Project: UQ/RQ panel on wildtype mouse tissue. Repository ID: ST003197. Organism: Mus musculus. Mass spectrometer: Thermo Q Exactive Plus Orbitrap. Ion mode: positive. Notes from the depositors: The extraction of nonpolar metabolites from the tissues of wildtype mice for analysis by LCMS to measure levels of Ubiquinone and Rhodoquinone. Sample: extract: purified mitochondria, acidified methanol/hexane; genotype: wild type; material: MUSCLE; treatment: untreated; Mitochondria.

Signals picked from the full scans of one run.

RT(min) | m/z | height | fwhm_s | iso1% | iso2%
7.90 | 649.444 | 1.7e4 | 23 | 48 | -
7.90 | 774.584 | 1.5e4 | 46 | - | -
7.90 | 843.695 | 1.4e4 | 9 | - | -
7.90 | 774.449 | 1.3e4 | 28 | - | -
7.90 | 943.723 | 1.3e4 | 7 | - | -
7.90 | 648.470 | 1.2e4 | 3 | - | -
7.92 | 645.506 | 2.0e4 | 36 | - | -
7.92 | 643.525 | 1.3e4 | 9 | - | -
7.93 | 864.798 | 1.8e4 | 6 | - | -
7.93 | 605.420 | 1.6e4 | 7 | - | -
7.93 | 693.473 | 1.4e4 | 16 | - | -
7.93 | 927.716 | 1.3e4 | 10 | - | -
7.94 | 870.734 | 2.5e4 | 6 | - | -
7.94 | 886.721 | 2.2e4 | 8 | - | -
7.96 | 878.836 | 2.3e4 | 13 | - | -
7.97 | 673.530 | 1.5e4 | 11 | - | -
7.97 | 892.853 | 1.5e4 | 4 | - | -
7.98 | 638.601 | 3.5e4 | 7 | - | -
7.98 | 885.709 | 3.3e4 | 13 | - | -
7.98 | 835.574 | 1.9e4 | 16 | - | -
7.98 | 925.757 | 1.9e4 | 11 | - | -
7.98 | 880.604 | 1.5e4 | 5 | - | -
7.98 | 814.644 | 1.4e4 | 5 | - | -
7.98 | 887.710 | 1.4e4 | 7 | - | -
7.99 | 864.808 | 1.8e4 | 9 | 69 | -
7.99 | 910.703 | 1.6e4 | 4 | - | -
7.99 | 707.475 | 1.3e4 | 5 | - | -
8.01 | 792.593 | 2.2e4 | 38 | - | -
8.01 | 642.506 | 2.1e4 | 2 | - | -
8.01 | 666.472 | 1.5e4 | 2 | - | -
8.01 | 910.692 | 2.1e4 | 13 | - | -
8.01 | 817.472 | 1.7e4 | 6 | - | -
8.01 | 656.524 | 1.5e4 | 20 | - | -
8.01 | 719.548 | 1.4e4 | 11 | - | -
8.01 | 941.716 | 1.5e4 | 12 | - | -
8.01 | 892.688 | 1.4e4 | 14 | - | -
8.01 | 706.780 | 1.3e4 | 8 | - | -
8.01 | 882.769 | 1.3e4 | 7 | - | -
8.02 | 912.713 | 1.7e4 | 1 | - | -
8.02 | 872.738 | 2.2e4 | 6 | - | -
8.02 | 774.582 | 1.3e4 | 3 | - | -
8.02 | 667.643 | 1.8e4 | 7 | - | -
8.02 | 945.723 | 1.3e4 | 29 | - | -
8.02 | 692.496 | 1.3e4 | 9 | - | -
8.02 | 730.563 | 1.9e4 | 6 | - | -
8.02 | 677.482 | 1.6e4 | 9 | - | -
8.02 | 904.841 | 1.4e4 | 6 | - | -
8.03 | 907.651 | 1.9e4 | 1 | - | -
8.03 | 884.688 | 1.9e4 | 17 | - | -
8.03 | 892.674 | 1.3e4 | 2 | - | -
8.03 | 902.825 | 1.3e4 | 5 | - | -
8.03 | 817.447 | 2.2e4 | 1 | - | -
8.03 | 726.457 | 2.1e4 | 38 | - | -
8.03 | 601.467 | 1.8e4 | 4 | - | -
8.03 | 641.593 | 1.7e4 | 45 | - | -
8.03 | 793.601 | 1.9e4 | 32 | - | -
8.04 | 911.707 | 3.6e4 | 11 | - | -
8.04 | 935.699 | 1.9e4 | 1 | - | -
8.04 | 872.746 | 1.6e4 | 2 | - | -
8.04 | 874.786 | 1.6e4 | 5 | - | -
8.04 | 659.517 | 1.3e4 | 4 | - | -
8.04 | 853.734 | 1.3e4 | 19 | - | -
8.04 | 944.717 | 1.3e4 | 7 | - | -
8.04 | 909.686 | 3.3e4 | 24 | 56 | -
8.04 | 876.805 | 1.6e4 | 2 | - | -
8.04 | 880.631 | 1.3e4 | 2 | - | -
8.04 | 870.718 | 2.4e4 | 3 | - | -
8.04 | 817.473 | 1.7e4 | 1 | - | -
8.04 | 932.880 | 1.4e4 | 1 | - | -
8.04 | 635.462 | 3.0e4 | 61 | - | -
8.04 | 885.699 | 2.7e4 | 8 | - | -
8.04 | 863.615 | 1.5e4 | 5 | - | -
8.04 | 932.872 | 1.3e4 | 9 | - | -
8.05 | 601.472 | 1.9e4 | 2 | - | -
8.05 | 619.429 | 1.4e4 | 1 | - | -
8.05 | 935.680 | 1.4e4 | 1 | - | -
8.06 | 638.615 | 3.4e4 | 6 | - | -
8.06 | 731.489 | 2.2e4 | 33 | - | -
8.07 | 660.491 | 2.5e4 | 4 | - | -
8.07 | 773.445 | 2.0e4 | 1 | - | -
8.07 | 933.690 | 2.0e4 | 17 | - | -
8.07 | 899.750 | 2.0e4 | 5 | - | -
8.07 | 693.475 | 1.4e4 | 2 | - | -
8.07 | 835.587 | 1.4e4 | 2 | - | -
8.08 | 925.751 | 1.6e4 | 2 | - | -
8.08 | 619.434 | 1.3e4 | 2 | - | -
8.08 | 624.604 | 1.4e4 | 8 | - | -
8.08 | 660.497 | 2.1e4 | 4 | - | -
8.08 | 818.832 | 1.7e4 | 3 | - | -
8.08 | 700.563 | 1.6e4 | 4 | - | -
8.08 | 719.558 | 1.4e4 | 2 | - | -
8.09 | 689.529 | 1.7e4 | 6 | - | -
8.09 | 934.890 | 1.6e4 | 5 | - | -
8.09 | 707.491 | 1.5e4 | 10 | - | -
8.09 | 855.751 | 1.4e4 | 2 | - | -
8.09 | 917.699 | 2.8e4 | 23 | - | -
8.09 | 883.677 | 2.5e4 | 3 | - | -
8.09 | 872.735 | 1.9e4 | 5 | - | -
8.09 | 865.665 | 1.4e4 | 14 | 58 | -
8.09 | 841.677 | 1.4e4 | 3 | - | -
